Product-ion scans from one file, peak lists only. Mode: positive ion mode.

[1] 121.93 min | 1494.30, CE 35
x = 1424.21, intensity = 1.00
x = 1172.71, intensity = 0.60
x = 1077.90, intensity = 0.59
x = 1295.21, intensity = 0.56
x = 1401.86, intensity = 0.54
x = 1236.45, intensity = 0.51
x = 1370.06, intensity = 0.50
x = 897.27, intensity = 0.48
x = 1332.66, intensity = 0.47
x = 1369.31, intensity = 0.47

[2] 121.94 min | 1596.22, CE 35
x = 1577.36, intensity = 1.00
x = 1313.64, intensity = 0.64
x = 1252.40, intensity = 0.61
x = 1398.54, intensity = 0.55
x = 1232.98, intensity = 0.52
x = 1187.78, intensity = 0.27
x = 1378.08, intensity = 0.27
x = 1386.83, intensity = 0.24
x = 1343.52, intensity = 0.23
x = 1401.00, intensity = 0.22

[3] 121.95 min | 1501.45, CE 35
x = 1382.31, intensity = 1.00
x = 1219.27, intensity = 0.76
x = 1108.74, intensity = 0.42
x = 1243.16, intensity = 0.31
x = 1201.78, intensity = 0.27
x = 786.49, intensity = 0.26
x = 969.93, intensity = 0.24
x = 1009.67, intensity = 0.21
x = 1224.68, intensity = 0.20
x = 645.62, intensity = 0.17

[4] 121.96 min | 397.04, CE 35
x = 118.87, intensity = 1.00
x = 340.18, intensity = 0.55
x = 321.93, intensity = 0.50
x = 379.29, intensity = 0.49
x = 396.94, intensity = 0.49
x = 378.28, intensity = 0.46
x = 355.12, intensity = 0.43
x = 354.04, intensity = 0.35
x = 320.92, intensity = 0.34
x = 370.58, intensity = 0.32

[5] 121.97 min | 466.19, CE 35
x = 448.29, intensity = 1.00
x = 447.52, intensity = 0.85
x = 422.03, intensity = 0.74
x = 457.08, intensity = 0.73
x = 350.07, intensity = 0.70
x = 406.23, intensity = 0.64
x = 449.09, intensity = 0.63
x = 465.94, intensity = 0.55
x = 230.11, intensity = 0.47
x = 402.20, intensity = 0.42

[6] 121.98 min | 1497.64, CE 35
x = 1257.14, intensity = 1.00
x = 942.57, intensity = 0.75
x = 1421.56, intensity = 0.64
x = 1336.99, intensity = 0.60
x = 1480.87, intensity = 0.49
x = 1130.49, intensity = 0.42
x = 1327.22, intensity = 0.30
x = 1092.76, intensity = 0.29
x = 1353.66, intensity = 0.27
x = 1486.79, intensity = 0.27

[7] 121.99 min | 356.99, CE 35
x = 286.79, intensity = 1.00
x = 285.87, intensity = 0.61
x = 338.15, intensity = 0.50
x = 339.10, intensity = 0.37
x = 284.77, intensity = 0.31
x = 328.05, intensity = 0.28
x = 268.92, intensity = 0.24
x = 297.14, intensity = 0.21
x = 329.15, intensity = 0.20
x = 347.68, intensity = 0.20

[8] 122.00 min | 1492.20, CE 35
x = 1472.89, intensity = 1.00
x = 1420.04, intensity = 0.49
x = 1200.85, intensity = 0.43
x = 1314.62, intensity = 0.35
x = 1208.59, intensity = 0.34
x = 935.65, intensity = 0.34
x = 1267.83, intensity = 0.30
x = 914.86, intensity = 0.29
x = 1412.62, intensity = 0.23
x = 1197.36, intensity = 0.22

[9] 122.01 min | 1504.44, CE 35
x = 1486.15, intensity = 1.00
x = 1417.97, intensity = 0.79
x = 1026.71, intensity = 0.44
x = 1367.27, intensity = 0.40
x = 841.48, intensity = 0.40
x = 524.93, intensity = 0.39
x = 837.79, intensity = 0.39
x = 966.61, intensity = 0.38
x = 1439.99, intensity = 0.35
x = 713.14, intensity = 0.33

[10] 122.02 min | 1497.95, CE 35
x = 1428.95, intensity = 1.00
x = 1257.52, intensity = 0.73
x = 1208.10, intensity = 0.70
x = 1418.10, intensity = 0.53
x = 1266.03, intensity = 0.48
x = 1413.32, intensity = 0.41
x = 1351.81, intensity = 0.40
x = 1373.46, intensity = 0.22
x = 1406.32, intensity = 0.19
x = 1211.33, intensity = 0.17

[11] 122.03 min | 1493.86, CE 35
x = 1252.04, intensity = 1.00
x = 1156.52, intensity = 0.93
x = 1424.38, intensity = 0.79
x = 818.23, intensity = 0.64
x = 1337.15, intensity = 0.52
x = 1416.86, intensity = 0.32
x = 773.55, intensity = 0.32
x = 1042.11, intensity = 0.31
x = 1040.97, intensity = 0.30
x = 1035.98, intensity = 0.28

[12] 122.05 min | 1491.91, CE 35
x = 976.31, intensity = 1.00
x = 1335.86, intensity = 0.84
x = 1485.06, intensity = 0.83
x = 1339.50, intensity = 0.62
x = 1423.91, intensity = 0.57
x = 1098.06, intensity = 0.52
x = 1277.36, intensity = 0.49
x = 1473.91, intensity = 0.45
x = 1090.33, intensity = 0.43
x = 1143.30, intensity = 0.42

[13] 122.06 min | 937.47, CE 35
x = 920.10, intensity = 1.00
x = 921.57, intensity = 0.72
x = 922.67, intensity = 0.39
x = 872.92, intensity = 0.25
x = 861.55, intensity = 0.17
x = 870.61, intensity = 0.16
x = 414.14, intensity = 0.14
x = 868.55, intensity = 0.14
x = 758.73, intensity = 0.11
x = 679.54, intensity = 0.09

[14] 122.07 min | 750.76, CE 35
x = 665.67, intensity = 1.00
x = 661.57, intensity = 0.46
x = 475.42, intensity = 0.45
x = 565.56, intensity = 0.43
x = 485.33, intensity = 0.36
x = 468.29, intensity = 0.31
x = 467.23, intensity = 0.30
x = 622.15, intensity = 0.23
x = 353.12, intensity = 0.21
x = 440.35, intensity = 0.19

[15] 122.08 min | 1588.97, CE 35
x = 1242.77, intensity = 1.00
x = 1225.46, intensity = 0.52
x = 1294.18, intensity = 0.51
x = 1326.61, intensity = 0.50
x = 1411.45, intensity = 0.25
x = 1147.96, intensity = 0.23
x = 780.80, intensity = 0.23
x = 1248.56, intensity = 0.22
x = 1220.16, intensity = 0.20
x = 988.70, intensity = 0.17

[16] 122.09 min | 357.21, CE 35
x = 286.95, intensity = 1.00
x = 339.03, intensity = 0.50
x = 315.42, intensity = 0.34
x = 284.94, intensity = 0.33
x = 345.31, intensity = 0.19
x = 339.82, intensity = 0.19
x = 313.58, intensity = 0.18
x = 333.97, intensity = 0.18
x = 269.13, intensity = 0.16
x = 301.20, intensity = 0.16

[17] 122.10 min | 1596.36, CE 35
x = 1357.21, intensity = 1.00
x = 1314.65, intensity = 0.40
x = 1179.26, intensity = 0.39
x = 1403.14, intensity = 0.35
x = 1334.99, intensity = 0.21
x = 1204.88, intensity = 0.21
x = 1372.15, intensity = 0.21
x = 1206.97, intensity = 0.19
x = 1085.32, intensity = 0.19
x = 1536.76, intensity = 0.19

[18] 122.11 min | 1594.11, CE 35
x = 1268.88, intensity = 1.00
x = 1450.02, intensity = 0.99
x = 1479.95, intensity = 0.76
x = 1527.30, intensity = 0.63
x = 1440.52, intensity = 0.59
x = 1476.01, intensity = 0.53
x = 1258.49, intensity = 0.41
x = 1308.89, intensity = 0.38
x = 640.85, intensity = 0.29
x = 1010.13, intensity = 0.28

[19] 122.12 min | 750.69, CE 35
x = 665.58, intensity = 1.00
x = 475.44, intensity = 0.57
x = 661.51, intensity = 0.50
x = 467.28, intensity = 0.44
x = 485.29, intensity = 0.42
x = 565.46, intensity = 0.37
x = 622.01, intensity = 0.35
x = 468.27, intensity = 0.29
x = 733.30, intensity = 0.27
x = 354.18, intensity = 0.22

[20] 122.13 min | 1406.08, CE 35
x = 1391.78, intensity = 1.00
x = 1234.22, intensity = 0.87
x = 1389.20, intensity = 0.76
x = 1337.22, intensity = 0.66
x = 1321.75, intensity = 0.66
x = 1226.85, intensity = 0.57
x = 886.93, intensity = 0.49
x = 1124.33, intensity = 0.46
x = 1325.66, intensity = 0.43
x = 1215.71, intensity = 0.41

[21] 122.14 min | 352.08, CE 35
x = 282.19, intensity = 1.00
x = 334.16, intensity = 0.66
x = 333.22, intensity = 0.41
x = 351.78, intensity = 0.33
x = 323.92, intensity = 0.31
x = 307.97, intensity = 0.25
x = 291.18, intensity = 0.19
x = 263.23, intensity = 0.19
x = 292.01, intensity = 0.19
x = 308.96, intensity = 0.18

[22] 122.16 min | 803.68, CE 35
x = 788.37, intensity = 1.00
x = 786.22, intensity = 0.88
x = 788.99, intensity = 0.67
x = 733.25, intensity = 0.30
x = 658.74, intensity = 0.18
x = 630.40, intensity = 0.13
x = 783.56, intensity = 0.12
x = 738.26, intensity = 0.11
x = 552.55, intensity = 0.11
x = 730.61, intensity = 0.11

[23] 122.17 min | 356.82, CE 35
x = 285.89, intensity = 1.00
x = 284.89, intensity = 0.41
x = 338.20, intensity = 0.38
x = 286.92, intensity = 0.33
x = 268.06, intensity = 0.25
x = 296.08, intensity = 0.21
x = 328.05, intensity = 0.19
x = 333.03, intensity = 0.18
x = 312.07, intensity = 0.15
x = 269.08, intensity = 0.14

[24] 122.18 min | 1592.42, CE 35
x = 794.09, intensity = 1.00
x = 1520.51, intensity = 0.88
x = 1442.36, intensity = 0.87
x = 1156.66, intensity = 0.62
x = 903.16, intensity = 0.54
x = 1009.91, intensity = 0.51
x = 1059.71, intensity = 0.49
x = 1004.82, intensity = 0.47
x = 1247.57, intensity = 0.47
x = 780.80, intensity = 0.42

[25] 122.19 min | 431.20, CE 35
x = 320.91, intensity = 1.00
x = 413.19, intensity = 0.87
x = 318.94, intensity = 0.54
x = 360.90, intensity = 0.52
x = 310.21, intensity = 0.25
x = 341.12, intensity = 0.24
x = 390.01, intensity = 0.18
x = 208.94, intensity = 0.18
x = 358.98, intensity = 0.18
x = 311.21, intensity = 0.16

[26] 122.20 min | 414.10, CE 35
x = 301.18, intensity = 1.00
x = 395.61, intensity = 0.71
x = 396.34, intensity = 0.55
x = 357.73, intensity = 0.52
x = 390.84, intensity = 0.46
x = 413.74, intensity = 0.39
x = 397.24, intensity = 0.36
x = 370.81, intensity = 0.36
x = 372.95, intensity = 0.33
x = 351.88, intensity = 0.31

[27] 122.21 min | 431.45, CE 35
x = 320.71, intensity = 1.00
x = 413.29, intensity = 0.64
x = 360.48, intensity = 0.62
x = 318.98, intensity = 0.57
x = 342.98, intensity = 0.38
x = 414.21, intensity = 0.18
x = 358.60, intensity = 0.17
x = 208.81, intensity = 0.15
x = 311.17, intensity = 0.15
x = 341.11, intensity = 0.13

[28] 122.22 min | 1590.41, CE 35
x = 1521.87, intensity = 1.00
x = 1119.11, intensity = 0.65
x = 1170.39, intensity = 0.41
x = 971.36, intensity = 0.25
x = 1200.59, intensity = 0.20
x = 1245.12, intensity = 0.20
x = 1460.09, intensity = 0.19
x = 1288.81, intensity = 0.18
x = 1052.68, intensity = 0.17
x = 777.18, intensity = 0.16

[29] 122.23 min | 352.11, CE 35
x = 282.27, intensity = 1.00
x = 334.06, intensity = 0.70
x = 328.83, intensity = 0.39
x = 311.07, intensity = 0.31
x = 351.96, intensity = 0.31
x = 307.82, intensity = 0.25
x = 337.46, intensity = 0.23
x = 323.86, intensity = 0.21
x = 333.38, intensity = 0.16
x = 308.84, intensity = 0.14

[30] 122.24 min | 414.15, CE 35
x = 396.09, intensity = 1.00
x = 301.18, intensity = 0.86
x = 357.70, intensity = 0.83
x = 390.74, intensity = 0.81
x = 397.13, intensity = 0.78
x = 370.02, intensity = 0.57
x = 370.88, intensity = 0.55
x = 413.79, intensity = 0.55
x = 404.51, intensity = 0.40
x = 354.15, intensity = 0.40
